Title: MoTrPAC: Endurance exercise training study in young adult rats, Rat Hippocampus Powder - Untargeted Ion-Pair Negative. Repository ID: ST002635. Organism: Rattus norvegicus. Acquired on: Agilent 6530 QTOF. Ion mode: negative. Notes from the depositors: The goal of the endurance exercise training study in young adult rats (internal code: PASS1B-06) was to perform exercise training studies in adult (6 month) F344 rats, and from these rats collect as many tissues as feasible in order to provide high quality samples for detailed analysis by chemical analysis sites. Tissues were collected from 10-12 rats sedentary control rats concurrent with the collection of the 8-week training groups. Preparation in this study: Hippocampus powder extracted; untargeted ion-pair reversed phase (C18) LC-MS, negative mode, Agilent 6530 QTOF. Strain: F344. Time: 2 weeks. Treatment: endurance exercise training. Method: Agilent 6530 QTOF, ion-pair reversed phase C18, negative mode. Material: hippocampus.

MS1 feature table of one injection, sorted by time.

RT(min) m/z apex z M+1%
15.79 1011.245 9.4e2 - -
15.79 798.277 8.9e2 - -
15.81 415.306 2.3e3 1 31
15.81 465.317 9.8e2 - -
15.83 596.356 2.2e3 - -
15.83 904.556 1.1e3 - -
15.84 329.249 2.6e3 1 26
15.84 1054.349 1.1e3 1 68
15.84 771.445 9.3e2 - -
15.86 569.357 3.7e3 1 42
15.86 389.299 3.1e3 - -
15.86 1032.369 1.8e3 1 62
15.86 566.383 1.7e3 1 58
15.86 947.522 1.1e3 - -
15.88 611.371 2.2e3 - -
15.88 905.523 1.6e3 - -
15.88 608.392 1.3e3 - -
15.88 877.499 1.2e3 1 74
15.88 597.359 9.1e2 - -
15.88 411.252 8.6e2 - -
15.89 701.400 1.8e3 1 56
15.89 896.492 1.0e3 1 71
15.89 546.317 9.3e2 - -
15.89 842.492 8.7e2 - -
15.89 800.392 8.7e2 - -
15.91 715.417 2.8e3 1 47
15.91 610.372 2.1e3 - -
15.91 712.440 1.4e3 - -
15.91 698.424 9.7e2 - -
15.93 907.530 2.2e3 - -
15.93 491.323 1.1e3 - -
15.93 828.502 1.0e3 - -
15.93 898.509 9.7e2 - -
15.94 990.176 2.8e3 1 50
15.94 574.333 2.0e3 - -
15.94 543.302 1.2e3 - -
15.96 905.198 3.3e3 1 29
15.96 1075.153 2.8e3 1 36
15.96 552.353 2.5e3 1 29
15.96 1160.131 2.4e3 1 33
15.96 562.358 2.1e3 1 40
15.96 415.307 1.4e3 - -
15.96 644.319 1.0e3 - -
15.96 949.537 9.4e2 1 75
15.96 961.622 9.0e2 - -
15.96 899.509 8.9e2 - -
15.96 499.364 8.7e2 - -
15.98 562.313 3.3e3 1 38
15.98 1173.629 1.8e3 1 50
15.99 1003.672 3.1e3 1 63
15.99 1088.650 1.9e3 1 54
15.99 647.290 1.5e3 - -
15.99 732.622 1.2e3 - -
15.99 283.264 1.2e3 - -
15.99 789.443 1.1e3 - -
16.01 1193.692 3.0e3 1 69
16.01 752.333 1.9e3 1 41
16.01 746.384 9.1e2 - -
16.01 1051.515 8.5e2 - -
16.03 863.573 2.3e3 1 59
16.03 749.358 1.8e3 - -
16.03 305.248 1.4e3 - -
16.03 837.311 1.2e3 - -
16.03 834.529 1.0e3 1 54
16.03 1105.741 9.6e2 - -
16.04 860.598 2.9e3 1 43
16.04 506.325 2.0e3 - -
16.04 437.144 1.6e3 - -
16.04 945.577 1.4e3 1 62
16.04 508.340 1.4e3 - -
16.04 948.552 9.6e2 - -
16.04 630.383 8.7e2 - -
16.06 618.433 3.2e3 1 42
16.06 1096.219 2.7e3 1 39
16.06 507.191 2.3e3 - -
16.06 425.188 2.1e3 - -
16.06 811.675 2.1e3 1 55
16.06 589.194 1.5e3 - -
16.06 700.435 1.4e3 - -
16.06 834.334 1.3e3 1 52
16.06 586.220 1.3e3 - -
16.06 495.300 1.2e3 - -
16.06 697.460 1.1e3 - -
16.06 586.528 1.1e3 - -
16.06 923.865 1.1e3 - -
16.06 583.242 9.3e2 - -
16.08 504.217 3.0e3 - -
16.08 501.242 2.0e3 1 21
16.08 924.865 1.2e3 1 53
16.08 592.168 9.9e2 - -
16.09 420.243 1.4e3 - -
16.09 932.529 9.8e2 - -
16.09 922.285 9.4e2 - -
16.11 608.394 3.8e3 1 38
16.11 696.346 1.6e3 - -
16.11 781.323 9.7e2 - -
16.14 537.489 3.7e3 1 41
16.14 866.300 1.6e3 - -
16.14 644.446 1.5e3 - -
16.14 528.475 1.1e3 - -
